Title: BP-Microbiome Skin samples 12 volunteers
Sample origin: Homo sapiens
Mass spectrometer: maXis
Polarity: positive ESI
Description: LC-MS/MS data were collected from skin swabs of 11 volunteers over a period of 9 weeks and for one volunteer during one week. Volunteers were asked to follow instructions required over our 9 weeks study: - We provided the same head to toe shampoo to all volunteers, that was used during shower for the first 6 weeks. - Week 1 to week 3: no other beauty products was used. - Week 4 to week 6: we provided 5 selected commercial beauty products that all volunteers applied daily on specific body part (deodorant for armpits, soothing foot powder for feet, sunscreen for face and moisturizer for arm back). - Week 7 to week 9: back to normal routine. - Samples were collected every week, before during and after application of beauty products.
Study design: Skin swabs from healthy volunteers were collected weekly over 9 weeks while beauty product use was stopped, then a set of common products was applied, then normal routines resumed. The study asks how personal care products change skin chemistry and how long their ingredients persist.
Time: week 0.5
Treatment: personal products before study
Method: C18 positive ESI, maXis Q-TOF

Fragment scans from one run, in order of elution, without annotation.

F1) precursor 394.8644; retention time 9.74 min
peak_mz | 90.977 | 120.988 | 158.963 | 184.899 | 189.012 | 195.128 | 196.868 | 226.949 | 246.898 | 251.155 | 267.984 | 308.135 | 323.252 | 346.794 | 367.192 | 369.237 | 377.329 | 393.345
Intensity | 891 | 236 | 581 | 414 | 184 | 339 | 172 | 1000 | 322 | 333 | 293 | 322 | 201 | 276 | 184 | 109 | 299 | 230

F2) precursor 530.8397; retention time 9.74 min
peak_mz | 82.946 | 90.979 | 149.134 | 158.973 | 164.920 | 168.037 | 184.886 | 191.906 | 196.870 | 202.905 | 226.948 | 284.268 | 345.766 | 350.819 | 364.208 | 370.874 | 447.712 | 481.755
Intensity | 211 | 190 | 236 | 190 | 236 | 174 | 471 | 314 | 273 | 211 | 1000 | 223 | 178 | 190 | 169 | 198 | 215 | 203

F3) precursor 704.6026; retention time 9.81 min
peak_mz | 133.091 | 135.118 | 136.119 | 193.994 | 235.213 | 239.990 | 240.897 | 253.207 | 267.229 | 268.238 | 281.246 | 320.869 | 477.814 | 569.854 | 659.630 | 665.705 | 668.560 | 704.605
Intensity | 266 | 261 | 288 | 315 | 297 | 347 | 279 | 252 | 437 | 311 | 1000 | 252 | 257 | 333 | 270 | 320 | 252 | 887

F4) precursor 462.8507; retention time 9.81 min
peak_mz | 82.990 | 90.973 | 90.988 | 148.937 | 158.967 | 184.886 | 190.016 | 216.924 | 226.958 | 238.874 | 256.966 | 261.110 | 282.882 | 284.855 | 294.119 | 346.791 | 445.380 | 447.409
Intensity | 298 | 1000 | 252 | 206 | 261 | 188 | 188 | 188 | 587 | 257 | 206 | 390 | 174 | 183 | 225 | 225 | 266 | 234

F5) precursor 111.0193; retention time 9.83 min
peak_mz | 76.971 | 98.280 | 99.430 | 99.511 | 100.677 | 108.516 | 109.514
Intensity | 358 | 152 | 152 | 298 | 146 | 1000 | 523

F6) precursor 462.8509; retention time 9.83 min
peak_mz | 90.976 | 126.957 | 147.000 | 158.963 | 164.959 | 183.208 | 214.940 | 226.950 | 227.963 | 280.853 | 292.985 | 294.938 | 296.867 | 303.819 | 325.167 | 346.791 | 454.844 | 460.309
Intensity | 695 | 253 | 351 | 569 | 322 | 299 | 293 | 1000 | 552 | 236 | 287 | 276 | 213 | 207 | 213 | 236 | 351 | 293

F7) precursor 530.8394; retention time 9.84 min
peak_mz | 90.977 | 120.987 | 129.988 | 145.052 | 147.010 | 158.967 | 170.961 | 185.884 | 204.909 | 205.108 | 216.918 | 226.951 | 252.872 | 296.870 | 297.055 | 328.776 | 394.891 | 481.869
Intensity | 571 | 247 | 258 | 247 | 298 | 374 | 252 | 232 | 313 | 258 | 237 | 1000 | 247 | 344 | 227 | 252 | 273 | 273

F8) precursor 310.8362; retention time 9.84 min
peak_mz | 82.948 | 90.977 | 158.963 | 175.951 | 184.891 | 210.118 | 226.946 | 242.845 | 256.864 | 262.864 | 268.300 | 309.139 | 309.183
Intensity | 615 | 293 | 1000 | 486 | 514 | 385 | 514 | 202 | 248 | 404 | 293 | 927 | 138

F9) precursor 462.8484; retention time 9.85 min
peak_mz | 82.988 | 85.106 | 90.974 | 127.148 | 132.990 | 152.152 | 158.965 | 183.213 | 184.884 | 216.930 | 226.953 | 228.984 | 243.155 | 263.202 | 323.931 | 346.787 | 378.242 | 447.384
Intensity | 367 | 374 | 583 | 360 | 532 | 388 | 1000 | 475 | 331 | 353 | 942 | 381 | 410 | 518 | 353 | 396 | 403 | 374

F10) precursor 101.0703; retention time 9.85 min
peak_mz | 78.230 | 101.070
Intensity | 494 | 1000

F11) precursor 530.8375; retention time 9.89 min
peak_mz | 86.095 | 140.067 | 158.959 | 200.865 | 200.950 | 226.952 | 226.996 | 244.962 | 249.906 | 256.960 | 267.090 | 326.803 | 334.812 | 378.829 | 401.879 | 431.242 | 460.932 | 490.253
Intensity | 240 | 224 | 390 | 236 | 157 | 1000 | 315 | 165 | 165 | 154 | 165 | 169 | 248 | 177 | 161 | 197 | 189 | 236

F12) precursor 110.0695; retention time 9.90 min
peak_mz | 78.997 | 89.066 | 99.512 | 108.530 | 108.551 | 110.073
Intensity | 336 | 504 | 440 | 336 | 280 | 1000

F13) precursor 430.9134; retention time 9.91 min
peak_mz | 90.975 | 148.937 | 158.961 | 160.962 | 182.893 | 185.134 | 226.951 | 228.946 | 228.968 | 240.906 | 276.060 | 294.938 | 295.099 | 295.126 | 323.195 | 362.930 | 366.256 | 371.831
Intensity | 336 | 109 | 408 | 156 | 199 | 146 | 1000 | 137 | 118 | 100 | 90 | 137 | 103 | 81 | 140 | 171 | 159 | 181

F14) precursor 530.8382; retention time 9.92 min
peak_mz | 80.949 | 158.965 | 165.048 | 184.891 | 206.894 | 226.950 | 227.965 | 254.877 | 264.943 | 280.810 | 289.921 | 295.153 | 362.924 | 415.916 | 420.787 | 484.788 | 486.839 | 528.482
Intensity | 206 | 142 | 165 | 131 | 191 | 1000 | 120 | 195 | 161 | 120 | 236 | 165 | 169 | 131 | 150 | 120 | 150 | 198

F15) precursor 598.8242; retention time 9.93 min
peak_mz | 144.079 | 158.960 | 179.181 | 200.950 | 224.901 | 226.955 | 227.959 | 275.251 | 281.256 | 294.938 | 326.872 | 347.813 | 362.928 | 383.300 | 412.739 | 595.492 | 596.489 | 596.540
Intensity | 531 | 460 | 593 | 451 | 434 | 1000 | 442 | 496 | 487 | 708 | 682 | 434 | 566 | 558 | 442 | 823 | 531 | 593

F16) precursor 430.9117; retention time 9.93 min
peak_mz | 90.972 | 158.963 | 176.968 | 178.856 | 184.883 | 226.950 | 227.962 | 228.962 | 252.085 | 294.940 | 307.775 | 337.184 | 340.771 | 353.019 | 362.923 | 365.206 | 428.303 | 429.264
Intensity | 155 | 577 | 143 | 134 | 128 | 1000 | 102 | 149 | 117 | 245 | 131 | 166 | 102 | 125 | 219 | 134 | 117 | 114

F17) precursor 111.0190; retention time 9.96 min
peak_mz | 78.999 | 79.017 | 88.003 | 88.022 | 89.001 | 91.006 | 96.979 | 97.009 | 97.028 | 98.007 | 99.014 | 100.011 | 100.033 | 106.014 | 107.013 | 108.095 | 109.018 | 111.019
Intensity | 134 | 275 | 444 | 386 | 157 | 121 | 126 | 868 | 498 | 664 | 113 | 444 | 166 | 520 | 237 | 119 | 1000 | 113

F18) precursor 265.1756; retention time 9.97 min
peak_mz | 124.089 | 148.084 | 165.122 | 173.906 | 174.899 | 178.994 | 186.886 | 206.140 | 207.119 | 207.143 | 210.920 | 217.882 | 237.922 | 250.884 | 252.938 | 254.265 | 258.939 | 265.179
Intensity | 419 | 786 | 513 | 427 | 453 | 487 | 453 | 1000 | 581 | 444 | 427 | 479 | 615 | 436 | 539 | 479 | 444 | 897

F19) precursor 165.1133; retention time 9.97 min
peak_mz | 84.959 | 102.972 | 108.054 | 116.968 | 117.983 | 118.962 | 120.977 | 124.087 | 127.980 | 129.949 | 129.979 | 134.962 | 140.949 | 146.061 | 147.990 | 149.083 | 153.004 | 165.110
Intensity | 652 | 415 | 424 | 475 | 432 | 407 | 652 | 475 | 500 | 432 | 619 | 500 | 415 | 610 | 475 | 424 | 610 | 1000

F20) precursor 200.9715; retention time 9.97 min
peak_mz | 102.947 | 116.968 | 119.960 | 132.969 | 141.931 | 143.960 | 143.979 | 146.961 | 154.958 | 155.973 | 159.937 | 159.967 | 160.990 | 161.967 | 179.975 | 184.981 | 194.995 | 200.972
Intensity | 203 | 196 | 282 | 199 | 261 | 217 | 230 | 237 | 223 | 206 | 230 | 223 | 354 | 464 | 402 | 203 | 206 | 1000

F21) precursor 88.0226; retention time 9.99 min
peak_mz | 74.935 | 79.018 | 86.006 | 88.021
Intensity | 348 | 367 | 361 | 1000

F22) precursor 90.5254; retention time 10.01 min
peak_mz | 78.991 | 79.017 | 80.017 | 87.002 | 87.962 | 88.022
Intensity | 141 | 802 | 187 | 426 | 55 | 1000

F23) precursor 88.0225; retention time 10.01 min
peak_mz | 78.000 | 79.018 | 82.991 | 86.005 | 88.023
Intensity | 225 | 497 | 344 | 351 | 1000
